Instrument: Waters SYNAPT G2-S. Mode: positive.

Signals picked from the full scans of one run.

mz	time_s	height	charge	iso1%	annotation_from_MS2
269.2266	474	1.4e4	-	-
655.3438	474	7.5e3	1	44
389.1926	474	7.1e3	1	24
411.2890	474	6.8e3	-	-
447.3076	474	5.7e3	-	-
429.2987	474	4.5e3	-	-
133.0639	474	2.1e3	-	-
473.3240	479	7.5e3	-	-
100.9570	479	4.3e3	-	-
387.1773	479	2.4e3	-	-
359.2191	482	5.4e3	-	-
361.1622	482	2.1e3	-	-
437.1925	487	1.2e5	-	-
119.0859	487	8.0e3	-	-
492.3069	487	6.7e3	-	-
115.9643	487	3.9e3	-	-
603.2907	487	2.8e3	1	41
345.1670	491	2.7e4	-	-
643.2833	491	1.3e4	1	32
337.2349	491	8.4e3	-	-
139.9882	491	8.0e3	1	9
570.2806	491	6.2e3	1	42
279.1231	491	5.5e3	-	-
476.2785	491	4.9e3	-	-
546.2804	491	3.4e3	-	-
542.3226	495	2.5e5	-	-
564.3042	495	4.1e4	1	42
361.2344	495	1.9e4	-	-
359.2575	495	1.6e4	-	-
385.2337	495	9.4e3	-	-
645.2960	495	4.4e3	-	-
792.5484	495	3.2e3	-	-
343.2249	495	2.8e3	-	-
221.0807	495	2.3e3	-	-
519.3256	500	2.5e4	-	-
623.3146	500	1.6e4	1	38
540.3045	500	1.4e4	-	-
583.3223	500	1.3e4	1	31
341.3047	500	8.3e3	1	24
645.3312	500	4.9e3	1	29
621.3001	500	4.7e3	-	-
544.2660	500	4.1e3	-	-
500.3068	500	2.9e3	-	-
401.1918	500	2.3e3	-	-
140.0686	500	2.3e3	-	-
581.3067	500	2.2e3	-	-
659.2528	500	2.1e3	-	-
295.1011	503	2.0e5	-	-
464.2817	503	3.0e4	1	29
343.2455	503	8.5e3	-	-
522.2840	503	7.3e3	-	-
397.3089	503	3.8e3	-	-
482.2923	503	3.2e3	1	40
393.2604	503	2.7e3	-	-
385.2733	508	5.2e5	1	24
494.3228	508	5.0e5	1	24
516.3048	508	9.1e4	-	-
457.2311	508	1.4e4	-	-
359.2399	508	7.2e3	-	-
533.2820	508	4.3e3	-	-
184.0737	512	9.8e5	1	4	C5H15NO4P+
502.2921	512	9.0e5	-	-
361.2733	512	8.7e5	1	22
542.3206	512	5.6e5	1	25
568.3381	512	3.7e5	-	-
566.3202	512	3.1e5	-	-
337.2736	512	1.6e5	1	19
524.2738	512	7.8e4	-	-
483.2471	512	3.6e4	-	-
125.0001	512	2.6e4	-	-
507.2467	512	2.2e4	-	-
269.2265	512	1.9e4	-	-
203.1796	512	1.3e4	-	-
104.1072	512	7.7e3	-	-
240.0996	512	7.6e3	-	-
548.2949	512	7.5e3	-	-
547.2874	512	6.3e3	-	-
497.1591	512	4.9e3	-	-
287.2364	512	4.5e3	-	-
131.0859	512	3.1e3	-	-
572.2967	512	3.0e3	-	-
185.1329	512	3.0e3	-	-
171.1173	512	2.8e3	-	-
558.2137	512	2.3e3	-	-
128.0623	512	2.3e3	-	-
121.1015	512	2.3e3	-	-
107.0860	512	2.3e3	-	-
388.2920	517	1.9e4	-	-
301.2160	517	8.6e3	-	-
341.2085	517	4.4e3	-	-
621.4169	521	1.8e5	1	32
637.3904	521	3.0e4	1	28
644.4614	521	4.5e3	-	-
600.4342	521	3.6e3	-	-
124.9647	521	3.4e3	-	-
421.2740	521	2.5e3	-	-
523.2880	521	2.3e3	-	-
556.2221	521	2.1e3	-	-
401.2869	524	5.1e5	1	19
445.3127	524	4.7e5	1	20
